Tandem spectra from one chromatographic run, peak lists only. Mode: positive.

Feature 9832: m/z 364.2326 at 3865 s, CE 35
peak_mz = [346.2422, 323.1702, 347.1486, 322.3155, 328.3249, 273.1083, 226.2774, 276.2068, 139.1005, 123.0064, 343.1382, 303.9143, 293.2906, 171.0465, 252.0629, 302.1519, 164.9762, 248.2125, 305.2806, 314.9241, 220.9574, 239.1387]
RelativeIntensity = [100, 30, 17, 14, 12, 10, 10, 10, 9, 9, 8, 8, 8, 7, 7, 6, 6, 6, 6, 6, 6, 5]

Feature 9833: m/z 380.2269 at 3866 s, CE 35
peak_mz = [362.2929, 334.3201, 363.2752, 339.0796, 345.0659, 336.2966, 234.2362, 259.9775, 210.1496, 320.1825, 280.9396, 239.2615, 123.9948, 252.1783, 291.3049, 374.7046, 344.0985, 180.8544, 296.7152, 346.3860, 321.2209, 224.0097]
RelativeIntensity = [100, 54, 17, 17, 16, 12, 11, 11, 10, 9, 8, 7, 6, 6, 6, 6, 6, 5, 4, 3, 3, 3]

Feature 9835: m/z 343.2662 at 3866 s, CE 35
peak_mz = [325.2384, 307.1817]
RelativeIntensity = [100, 3]

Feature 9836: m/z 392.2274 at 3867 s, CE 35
peak_mz = [148.9327, 150.0332, 166.9970, 374.3329, 279.9999, 168.0883, 279.0598, 375.1027, 364.2906, 357.2044, 343.3211, 351.2141, 223.0238, 253.1190, 121.1041, 389.1918, 214.2207, 328.9587, 341.3092, 143.0807, 274.1521, 332.8994]
RelativeIntensity = [100, 57, 28, 27, 15, 13, 11, 7, 7, 6, 5, 4, 4, 4, 4, 4, 3, 3, 3, 3, 3, 3]

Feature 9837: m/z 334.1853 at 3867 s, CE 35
peak_mz = [316.2948, 149.0481, 112.9985, 167.0172, 317.1744, 169.1253, 298.6713, 114.9653, 139.0670, 299.2855, 100.9292, 96.9735, 226.9211, 242.9750, 204.1703, 199.1069, 111.1051, 257.1252, 141.0043, 227.8753, 178.9753, 260.1927]
RelativeIntensity = [100, 67, 52, 47, 40, 36, 27, 27, 25, 21, 16, 13, 11, 11, 10, 10, 10, 10, 10, 9, 9, 8]

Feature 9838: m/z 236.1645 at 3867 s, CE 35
peak_mz = [166.0347, 151.0247, 221.1651]
RelativeIntensity = [100, 8, 3]

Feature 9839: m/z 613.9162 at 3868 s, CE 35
peak_mz = [595.1805, 595.9351, 445.3124, 267.1516, 439.3287, 531.4533, 521.1829, 353.2015, 552.3785, 577.2493, 603.9254, 534.5150, 596.6011, 553.3611, 452.2908, 415.1689, 550.6865, 525.2537, 367.4451, 515.1312, 555.5626, 569.1713]
RelativeIntensity = [100, 73, 25, 21, 19, 18, 18, 17, 16, 14, 14, 14, 13, 12, 12, 11, 11, 11, 11, 11, 11, 10]

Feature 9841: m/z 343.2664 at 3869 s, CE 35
peak_mz = [325.3176, 307.2322]
RelativeIntensity = [100, 3]

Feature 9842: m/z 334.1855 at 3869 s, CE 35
peak_mz = [316.1201, 316.9163, 149.0891, 170.9994, 112.9460, 167.0182, 299.2221, 141.0932, 198.9279, 111.0013, 114.9074, 168.9701, 101.0750, 137.0109, 225.0794, 204.1057, 302.9901, 139.0919, 108.9966, 231.0810, 96.9346, 122.8375]
RelativeIntensity = [100, 59, 54, 42, 37, 25, 21, 21, 16, 15, 14, 14, 12, 10, 9, 9, 9, 8, 7, 7, 6, 6]

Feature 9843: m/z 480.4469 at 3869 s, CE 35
peak_mz = [462.1633, 462.8568, 422.4042, 314.0840, 320.1109, 420.2206, 463.4887, 434.2005, 406.9330, 392.3763, 408.3329, 445.1903, 423.2396, 364.1472, 431.2671, 375.1584, 390.4204, 406.0902, 238.2024, 269.1320, 275.1985, 251.1219]
RelativeIntensity = [100, 29, 24, 21, 18, 17, 17, 16, 15, 15, 14, 13, 12, 11, 10, 10, 10, 10, 10, 9, 9, 9]

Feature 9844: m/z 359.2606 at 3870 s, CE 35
peak_mz = [341.3092, 323.2128, 271.2651, 211.0002, 315.9625, 231.2477, 135.1042, 323.9280, 343.1519, 254.8485, 313.0715]
RelativeIntensity = [100, 24, 5, 3, 3, 3, 3, 3, 2, 2, 2]

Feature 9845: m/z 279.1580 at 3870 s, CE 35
peak_mz = [204.8893, 148.9378, 261.0879, 221.1205, 235.0369, 243.1136, 193.0144, 237.1962, 208.9755, 263.0599, 200.9109, 233.0245, 219.0867, 206.9275, 223.2273, 122.9684, 179.0933, 203.2491, 109.0760, 183.0476, 121.1297, 195.2326]
RelativeIntensity = [100, 31, 29, 24, 15, 13, 12, 8, 8, 7, 7, 5, 5, 4, 4, 4, 4, 4, 4, 4, 3, 3]

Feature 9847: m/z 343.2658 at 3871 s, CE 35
peak_mz = [325.2983, 307.3103]
RelativeIntensity = [100, 4]

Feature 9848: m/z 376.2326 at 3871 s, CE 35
peak_mz = [359.0112, 358.2775, 340.7542, 327.1886, 345.1029, 334.9776, 333.1110, 299.0910, 191.0628, 318.1161, 313.2855, 182.9091, 155.0323, 178.9837, 292.2373, 332.1953, 157.1989, 209.1038, 323.1922, 111.1488, 331.2987, 241.1175]
RelativeIntensity = [100, 98, 75, 44, 36, 31, 28, 24, 23, 22, 15, 14, 13, 13, 12, 12, 11, 11, 11, 10, 9, 8]

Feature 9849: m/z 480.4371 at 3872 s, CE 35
peak_mz = [462.2290, 463.1264, 444.5240, 439.0180, 392.1912, 172.1897, 428.7245, 294.2218, 423.2640, 421.2279, 138.1434, 292.0601, 165.0295, 344.3947, 350.8555, 465.0682, 379.4290, 258.2645, 371.3816, 365.0525, 393.4382, 449.4772]
RelativeIntensity = [100, 60, 22, 12, 11, 10, 10, 9, 8, 7, 7, 7, 6, 6, 6, 6, 6, 5, 5, 5, 5, 5]

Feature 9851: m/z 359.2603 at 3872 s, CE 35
peak_mz = [341.1680, 323.2398, 299.8476, 324.0324, 209.0454, 308.7163, 164.9224, 288.9846, 269.3009, 251.2430, 349.7104, 342.0399, 250.2272, 135.1758, 317.0384, 170.2138, 217.2681, 297.0284]
RelativeIntensity = [100, 26, 8, 7, 5, 4, 4, 4, 3, 3, 3, 3, 3, 2, 2, 2, 2, 2]

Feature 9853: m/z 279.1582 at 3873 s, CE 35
peak_mz = [204.8217, 261.2502, 234.9956, 193.0858, 221.0350, 148.9857, 263.0226, 121.0973, 206.9540, 219.2555, 122.8879, 233.2166, 139.0815, 200.8663, 191.0673, 209.0051, 124.9464, 238.0662, 252.9222, 166.9861, 195.1251, 132.9754]
RelativeIntensity = [100, 50, 37, 37, 33, 26, 18, 10, 9, 8, 7, 7, 7, 7, 7, 6, 6, 6, 5, 5, 5, 5]

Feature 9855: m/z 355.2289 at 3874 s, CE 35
peak_mz = [337.2812, 313.8992, 267.1178, 331.7981, 319.2470, 313.2231, 346.8167, 253.1546, 281.3113, 161.0909]
RelativeIntensity = [100, 18, 10, 8, 8, 7, 4, 2, 2, 2]

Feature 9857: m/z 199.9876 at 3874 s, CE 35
peak_mz = [158.8461, 182.1818, 183.1138, 181.0725, 98.0418, 96.9825, 82.0542, 82.8661, 68.8901]
RelativeIntensity = [100, 5, 4, 4, 4, 3, 3, 2, 2]

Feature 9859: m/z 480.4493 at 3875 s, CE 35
peak_mz = [462.3734, 463.4620, 422.1646, 380.1203, 156.9337, 423.4491, 426.8968, 343.2293, 438.4554, 200.9063, 249.7491, 434.8007, 335.2341, 166.9634, 471.8957, 424.9481, 337.2054, 180.0477, 392.7079, 352.3781, 169.1688, 449.2264]
RelativeIntensity = [100, 63, 44, 32, 31, 27, 25, 19, 19, 18, 17, 17, 17, 16, 16, 15, 15, 14, 14, 12, 12, 12]

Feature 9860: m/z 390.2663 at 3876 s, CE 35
peak_mz = [341.2689, 372.1980, 373.0985, 354.6820, 345.2668, 344.0079, 377.8705, 331.3916, 348.9454, 255.2800, 160.0543, 337.1360, 185.0023, 211.1251, 274.0320, 278.9655, 347.2574, 241.9807, 256.0400, 296.6834, 300.9504, 267.2536]
RelativeIntensity = [100, 63, 32, 17, 13, 12, 12, 12, 12, 11, 10, 10, 9, 9, 8, 7, 6, 6, 6, 6, 5, 5]

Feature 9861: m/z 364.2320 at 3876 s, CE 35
peak_mz = [346.1222, 328.2629, 318.0552, 310.7620, 207.1656, 121.0898, 140.8166, 169.0460, 218.1071, 180.9944, 220.1576, 137.1593, 289.0553, 347.3693, 328.8825, 281.2023, 321.1304, 277.1021, 174.9689, 252.1306, 237.1751, 319.9621]
RelativeIntensity = [100, 18, 11, 10, 9, 8, 8, 8, 7, 6, 6, 6, 6, 5, 5, 5, 5, 5, 5, 4, 4, 4]

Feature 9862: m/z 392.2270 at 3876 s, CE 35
peak_mz = [148.9787, 149.9648, 280.0052, 374.3171, 279.0845, 166.9331, 375.2958, 168.0631, 261.7091, 356.7581, 328.9532, 347.9756, 112.9918, 343.3312, 352.0423, 314.8353, 170.8679, 239.0615, 227.1379, 141.1326, 341.1864, 260.0349]
RelativeIntensity = [100, 37, 34, 26, 18, 17, 12, 11, 8, 7, 5, 4, 4, 4, 4, 4, 3, 3, 3, 3, 3, 3]

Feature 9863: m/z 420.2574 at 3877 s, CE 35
peak_mz = [402.2969, 403.1396, 357.2164, 384.7079, 385.3444, 159.8448, 337.0671, 361.0714, 187.0856, 392.2502, 183.0224, 371.0557, 334.8686, 332.2462, 353.3480, 321.0051, 294.8233, 138.9455, 362.2753, 398.8227, 123.0069, 349.1935]
RelativeIntensity = [100, 51, 50, 41, 29, 24, 22, 21, 20, 18, 18, 17, 17, 17, 17, 16, 15, 14, 13, 13, 13, 11]

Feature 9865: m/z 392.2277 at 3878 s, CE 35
peak_mz = [149.0149, 374.2595, 149.9379, 280.0028, 166.9547, 278.7635, 375.2167, 168.1302, 261.2245, 343.3198, 261.9355, 123.0340, 340.9996, 356.3547, 137.0995, 334.2385, 321.2213, 153.0804, 182.1286, 357.0732, 171.1151, 130.8271]
RelativeIntensity = [100, 38, 25, 20, 18, 13, 10, 10, 9, 6, 6, 6, 5, 4, 4, 3, 3, 2, 2, 2, 2, 2]

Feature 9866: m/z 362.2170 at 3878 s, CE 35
peak_mz = [344.1466, 345.2390, 325.9106, 304.7239, 295.0279, 114.9273, 233.1086, 297.1732, 291.1035, 320.8066, 331.6509, 241.1649, 300.2191, 279.1846, 214.8405, 232.1730, 275.1269, 125.0502, 120.0367, 112.1071, 250.8947, 168.8558]
RelativeIntensity = [100, 77, 44, 22, 20, 16, 15, 15, 14, 13, 13, 13, 13, 11, 10, 10, 10, 9, 9, 8, 8, 8]

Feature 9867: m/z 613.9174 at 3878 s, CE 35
peak_mz = [499.7740, 398.2073, 208.9754, 547.5735, 467.3490, 527.4537, 261.1006, 544.7831, 596.7033, 569.7932, 595.1666, 357.0781, 367.3337, 483.3926, 350.2748, 578.0530, 358.0871, 590.6398, 482.1327, 427.3655, 314.2494, 407.1318]
RelativeIntensity = [100, 43, 40, 34, 33, 32, 32, 31, 28, 28, 27, 25, 24, 23, 22, 22, 21, 20, 19, 18, 18, 18]

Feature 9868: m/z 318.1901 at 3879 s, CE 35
peak_mz = [301.0178, 300.2501, 283.1012, 255.1358, 156.9267, 183.0577, 184.9806, 269.1349, 276.9668, 272.2726, 177.1630, 240.8265, 214.9280, 261.1376, 195.1498, 99.0183, 207.1403, 272.9965, 237.0922, 282.1189, 234.2233, 242.9174]
RelativeIntensity = [100, 46, 12, 10, 10, 9, 8, 7, 7, 6, 5, 5, 5, 5, 4, 4, 3, 3, 3, 3, 3, 3]

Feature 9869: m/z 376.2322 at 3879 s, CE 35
peak_mz = [358.3856, 359.3373, 341.0163, 332.3762, 169.1788, 330.6835, 316.2438, 327.1337, 345.1483, 227.2166, 303.9942, 313.3064, 232.2001, 149.1455, 166.9494, 273.3002, 204.2173, 299.3517, 259.8433, 315.3738, 349.8364, 135.0666]
RelativeIntensity = [100, 94, 47, 28, 21, 20, 18, 16, 16, 13, 12, 10, 10, 10, 9, 9, 8, 7, 7, 7, 5, 5]

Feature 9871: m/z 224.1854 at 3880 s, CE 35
peak_mz = [182.8198, 206.9697, 208.0792, 200.7805, 177.9992]
RelativeIntensity = [100, 84, 25, 5, 3]

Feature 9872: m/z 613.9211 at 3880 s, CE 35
peak_mz = [595.2478, 577.0991, 597.2104, 367.3201, 427.1264, 546.8264, 478.0765, 383.4449, 436.4722, 513.4643, 179.0286, 286.7859, 407.4903, 555.5010, 248.0337, 267.2881, 249.2367, 372.1752, 581.7390, 439.5018, 596.4312, 461.3223]
RelativeIntensity = [100, 45, 43, 41, 33, 27, 26, 25, 24, 24, 23, 23, 22, 21, 21, 21, 19, 19, 19, 18, 18, 16]

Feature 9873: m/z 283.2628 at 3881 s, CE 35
peak_mz = [265.1711, 247.2525, 109.0162, 135.0650, 95.0564, 148.9709, 267.1585, 122.9854, 223.1287, 177.1152, 241.2484, 107.0865, 163.1292, 225.2613, 251.1094, 185.0488, 237.1226, 114.9539, 120.8833, 125.0617, 188.9049, 268.1372]
RelativeIntensity = [100, 54, 33, 33, 29, 26, 22, 21, 18, 18, 17, 13, 13, 12, 10, 8, 8, 7, 7, 6, 6, 6]

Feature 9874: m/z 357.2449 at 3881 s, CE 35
peak_mz = [339.2805, 321.3420, 340.2604, 315.9713, 245.2401, 267.1612]
RelativeIntensity = [100, 9, 5, 4, 4, 2]

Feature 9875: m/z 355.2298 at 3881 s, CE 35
peak_mz = [337.2377, 313.7176, 281.1457, 332.0171, 295.2301, 199.1791, 319.3263, 255.1078, 267.0843, 309.1631, 227.1407]
RelativeIntensity = [100, 12, 7, 6, 6, 4, 4, 3, 3, 3, 2]

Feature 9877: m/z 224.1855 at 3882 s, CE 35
peak_mz = [182.9189, 207.0725, 208.0902, 200.8626, 178.1737]
RelativeIntensity = [100, 94, 25, 6, 5]

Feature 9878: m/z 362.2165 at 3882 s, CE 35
peak_mz = [344.2588, 312.9878, 271.9325, 302.3196, 316.2879, 288.2942, 332.0880, 285.2399, 291.0544, 139.0727, 247.0739, 169.1220, 301.1801, 311.0151, 326.0915, 154.1527, 250.9741, 220.1201, 190.1557, 165.8206, 264.0111, 213.0891]
RelativeIntensity = [100, 12, 11, 8, 8, 8, 7, 5, 4, 4, 4, 4, 4, 4, 4, 3, 3, 3, 3, 3, 3, 3]

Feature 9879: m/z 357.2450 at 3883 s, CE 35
peak_mz = [339.2173, 321.1403, 297.2195, 245.1370, 209.1561, 269.1324, 263.0603]
RelativeIntensity = [100, 7, 5, 3, 2, 2, 2]

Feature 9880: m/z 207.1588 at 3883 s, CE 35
peak_mz = [151.0078, 133.0914, 145.0378, 88.9873, 189.0450, 179.1019, 190.8515, 149.0662, 164.9733]
RelativeIntensity = [100, 52, 28, 20, 11, 3, 2, 2, 2]

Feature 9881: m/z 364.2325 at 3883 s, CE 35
peak_mz = [346.3223, 347.2169, 343.9028, 305.1074, 250.3079, 319.1399, 293.3546, 290.3273, 218.1402, 320.8753, 319.7825, 175.1969, 171.0510, 269.3246, 162.9503, 127.0363, 264.2875, 114.8943, 328.1110, 183.1922, 156.9205, 244.1266]
RelativeIntensity = [100, 20, 18, 15, 14, 12, 11, 11, 10, 10, 9, 9, 8, 8, 7, 7, 7, 7, 7, 6, 6, 6]

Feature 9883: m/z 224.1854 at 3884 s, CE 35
peak_mz = [182.9553, 206.9981, 208.0162, 200.7867, 178.0482, 210.0466, 165.0922]
RelativeIntensity = [100, 100, 24, 5, 3, 2, 2]

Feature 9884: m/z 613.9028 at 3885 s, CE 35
peak_mz = [596.0588, 483.0965, 309.1262, 467.3845, 465.0585, 325.1743, 441.4440, 527.1986, 381.2750, 594.8826, 568.1246, 580.6905, 511.4997, 293.0411, 539.5419, 366.9740, 213.0641, 554.4692, 353.4192, 423.1176, 287.0611, 453.6605]
RelativeIntensity = [100, 78, 77, 61, 58, 56, 55, 49, 48, 44, 37, 36, 35, 35, 33, 31, 30, 29, 24, 24, 23, 23]

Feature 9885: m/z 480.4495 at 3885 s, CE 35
peak_mz = [463.2760, 444.8225, 407.1195, 157.0911, 169.0936, 393.0683, 433.8342, 137.1685, 402.2218, 248.3064, 367.2652, 423.4949, 340.1647, 450.4818, 221.2172, 421.1190, 336.3309, 420.4011, 165.2115, 445.4251, 363.2968, 378.3783]
RelativeIntensity = [100, 60, 58, 39, 36, 33, 31, 31, 27, 25, 25, 22, 20, 20, 20, 20, 17, 17, 16, 16, 15, 14]

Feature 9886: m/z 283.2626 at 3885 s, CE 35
peak_mz = [265.2192, 247.2354, 108.9932, 135.0865, 267.1307, 149.0328, 94.9843, 163.1157, 241.1543, 123.0763, 121.0565, 205.2152, 93.1125, 169.2102, 208.9599, 224.9835, 194.9743, 223.1696, 227.0980, 165.1222, 183.1513, 177.2054]
RelativeIntensity = [100, 48, 23, 17, 17, 13, 13, 12, 11, 9, 8, 8, 7, 7, 6, 6, 6, 6, 6, 6, 4, 4]

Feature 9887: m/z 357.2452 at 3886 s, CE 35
peak_mz = [339.2055, 321.2952, 269.2118, 121.1557, 184.9395, 271.0789, 123.0356]
RelativeIntensity = [100, 11, 3, 3, 2, 2, 2]

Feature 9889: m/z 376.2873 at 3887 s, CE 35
peak_mz = [359.3931, 341.2556, 317.2001, 170.9267, 331.0267, 330.1754, 301.1888, 271.1913, 311.0886, 323.9434, 154.8189, 368.1247, 167.1163, 361.3896, 334.8357, 332.2243, 169.1917, 298.8286, 256.1748, 131.0458, 220.9793, 324.7966]
RelativeIntensity = [100, 94, 62, 44, 40, 37, 35, 35, 33, 32, 32, 29, 29, 28, 28, 28, 28, 26, 24, 24, 23, 23]

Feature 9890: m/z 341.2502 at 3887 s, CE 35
peak_mz = [323.2509, 135.0332, 305.2429, 121.0682, 186.9431, 109.0919, 183.1231]
RelativeIntensity = [100, 3, 3, 3, 2, 2, 2]

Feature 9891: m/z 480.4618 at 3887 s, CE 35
peak_mz = [462.2382, 463.1352, 437.4396, 444.8143, 382.0934, 444.2117, 349.1024, 422.2649, 420.4073, 379.8466, 470.8493, 433.3990, 423.4460, 409.3111, 277.1773, 417.0855, 338.1426, 232.8091, 435.3739, 283.6912, 252.8467, 331.1156]
RelativeIntensity = [100, 76, 44, 30, 25, 22, 22, 21, 20, 19, 19, 17, 17, 16, 15, 15, 15, 15, 14, 13, 13, 12]

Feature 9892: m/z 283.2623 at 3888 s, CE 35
peak_mz = [265.2044, 247.2083, 109.0042, 134.9993, 149.0474, 94.9883, 120.9886, 154.9471, 123.0730, 266.1494, 150.9920, 224.9417, 177.0805, 185.2055, 205.1494, 139.0279, 195.1834, 213.1571, 106.9947, 182.9234, 266.9647, 241.2298]
RelativeIntensity = [100, 35, 21, 18, 16, 15, 11, 11, 9, 7, 7, 7, 7, 7, 6, 6, 5, 5, 5, 5, 5, 5]

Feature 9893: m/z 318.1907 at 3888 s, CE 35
peak_mz = [301.0387, 300.2229, 282.9619, 286.9270, 273.0526, 182.9726, 282.1195, 276.9414, 254.9062, 242.8507, 240.9805, 167.0672, 140.9959, 290.1400, 308.9036, 251.1789, 195.1185, 172.1283, 269.2509, 142.9775, 267.2435, 148.9998]
RelativeIntensity = [100, 43, 17, 7, 6, 6, 6, 4, 4, 4, 4, 4, 4, 3, 3, 3, 3, 3, 3, 3, 2, 2]

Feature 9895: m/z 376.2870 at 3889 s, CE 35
peak_mz = [358.3663, 359.1797, 341.0969, 335.0890, 332.3410, 367.9276, 298.1328, 344.9676, 312.3368, 244.9716, 255.0178, 215.1411, 299.1167, 327.7023, 257.1131, 228.8701, 236.8894, 340.0865, 313.0867, 323.2682, 222.1007, 317.0832]
RelativeIntensity = [100, 82, 52, 18, 15, 14, 13, 12, 12, 10, 10, 9, 9, 9, 8, 7, 7, 7, 7, 7, 6, 6]

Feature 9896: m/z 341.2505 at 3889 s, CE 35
peak_mz = [323.2228, 247.1407, 135.0732, 305.2771, 209.1013, 109.0456]
RelativeIntensity = [100, 4, 3, 3, 3, 2]

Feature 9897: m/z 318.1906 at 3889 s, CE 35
peak_mz = [300.9888, 300.2670, 283.0814, 169.0363, 156.9147, 183.0200, 269.0039, 123.1067, 171.0173, 276.9757, 139.0816, 297.3660, 98.9658, 195.0994, 259.2069, 232.2843, 273.8922, 110.9983, 287.0302, 115.9404, 162.9395, 259.9160]
RelativeIntensity = [100, 64, 26, 12, 11, 10, 9, 8, 7, 7, 6, 6, 5, 5, 5, 4, 4, 4, 4, 3, 3, 3]

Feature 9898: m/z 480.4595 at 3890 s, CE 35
peak_mz = [462.4344, 471.4698, 445.0514, 444.0955, 461.7788, 463.2485, 340.1285, 418.4514, 377.7141, 379.0111, 223.1659, 343.3763, 323.0689, 192.1336, 380.1531, 439.0349, 150.9463, 278.0768, 227.0029, 293.1697, 345.2719, 350.2624]
RelativeIntensity = [100, 34, 29, 20, 19, 18, 15, 12, 11, 10, 10, 10, 10, 10, 9, 9, 9, 9, 8, 8, 7, 7]

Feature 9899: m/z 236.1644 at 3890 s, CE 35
peak_mz = [165.9845, 151.0478, 221.1680]
RelativeIntensity = [100, 9, 4]

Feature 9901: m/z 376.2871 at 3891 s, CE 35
peak_mz = [340.9643, 359.2625, 334.9110, 326.9536, 334.3034, 270.9332, 292.9091, 214.9869, 313.0132, 318.9266, 330.8573, 323.0463, 325.0341, 300.2312, 355.8733, 301.2573, 309.0665, 223.8581, 328.1019, 256.0568, 151.0652, 110.9467]
RelativeIntensity = [100, 92, 58, 57, 44, 36, 35, 31, 31, 30, 26, 26, 23, 22, 19, 19, 18, 17, 17, 16, 16, 16]

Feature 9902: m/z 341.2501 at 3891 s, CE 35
peak_mz = [323.2288, 247.2876, 135.1388, 305.1927, 121.0574, 209.1313]
RelativeIntensity = [100, 6, 4, 4, 3, 2]

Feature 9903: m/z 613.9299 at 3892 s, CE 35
peak_mz = [569.6861, 481.3199, 439.1764, 554.3830, 211.0921, 377.9327, 451.5136, 595.2996, 270.0660, 281.2702, 555.0586, 525.1187, 307.2239, 329.2937, 567.1346, 593.4264, 222.9635, 381.1737, 397.9385, 352.1700, 366.1012, 595.9681]
RelativeIntensity = [100, 94, 92, 74, 63, 63, 63, 62, 54, 53, 51, 45, 42, 40, 39, 35, 35, 34, 32, 31, 30, 30]

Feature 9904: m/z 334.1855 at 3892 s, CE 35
peak_mz = [316.2974, 112.9952, 171.0147, 317.0625, 139.0899, 299.0338, 96.9157, 168.9516, 115.0734, 284.9984, 100.8712, 155.0526, 166.9817, 127.0642, 111.1300, 225.1871, 141.0351, 287.9592, 264.1049, 256.2633, 149.0233, 249.9174]
RelativeIntensity = [100, 42, 34, 34, 26, 25, 23, 23, 20, 18, 15, 14, 12, 11, 10, 9, 9, 8, 7, 7, 7, 6]

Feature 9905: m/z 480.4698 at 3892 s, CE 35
peak_mz = [462.4295, 423.2372, 434.3279, 421.4342, 471.4329, 370.9142, 422.1901, 390.3855, 445.0752, 352.3454, 225.0298, 319.9367, 367.8665, 340.6839, 341.4104, 438.5152, 296.1890, 365.3946, 363.2172, 463.0578, 378.8575, 381.2355]
RelativeIntensity = [100, 95, 90, 55, 39, 37, 37, 36, 35, 32, 31, 29, 26, 24, 24, 21, 18, 18, 17, 17, 16, 15]

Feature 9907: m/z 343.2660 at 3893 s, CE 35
peak_mz = [325.2061, 240.2994, 307.2307]
RelativeIntensity = [100, 14, 4]

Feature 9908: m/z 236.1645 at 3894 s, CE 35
peak_mz = [166.0369, 151.0493, 220.9980]
RelativeIntensity = [100, 8, 4]

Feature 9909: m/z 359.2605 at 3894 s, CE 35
peak_mz = [341.1904, 323.2154, 342.2382, 313.2039, 316.0717, 265.2370, 281.3524, 330.9340, 225.2206, 287.1344, 304.9137, 299.2780, 298.6731, 244.8002, 108.8645]
RelativeIntensity = [100, 10, 8, 6, 5, 4, 4, 3, 3, 3, 3, 2, 2, 2, 2]

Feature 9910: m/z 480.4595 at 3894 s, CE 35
peak_mz = [462.2559, 463.1709, 421.3531, 391.8939, 181.2003, 395.2541, 465.2025, 471.1157, 422.2827, 226.8721, 341.0933, 436.3183, 426.2690, 292.2266, 458.1013, 191.0732, 279.2063, 435.3218, 424.1889, 293.8333, 405.1842, 283.1552]
RelativeIntensity = [100, 84, 34, 23, 21, 16, 16, 15, 15, 14, 14, 12, 11, 11, 11, 11, 10, 10, 9, 9, 9, 9]

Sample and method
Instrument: LTQ-FT (Thermo Fisher Scientific)
Sample: blank or medium control
Data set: LC-MS analysis of parsley
Accession: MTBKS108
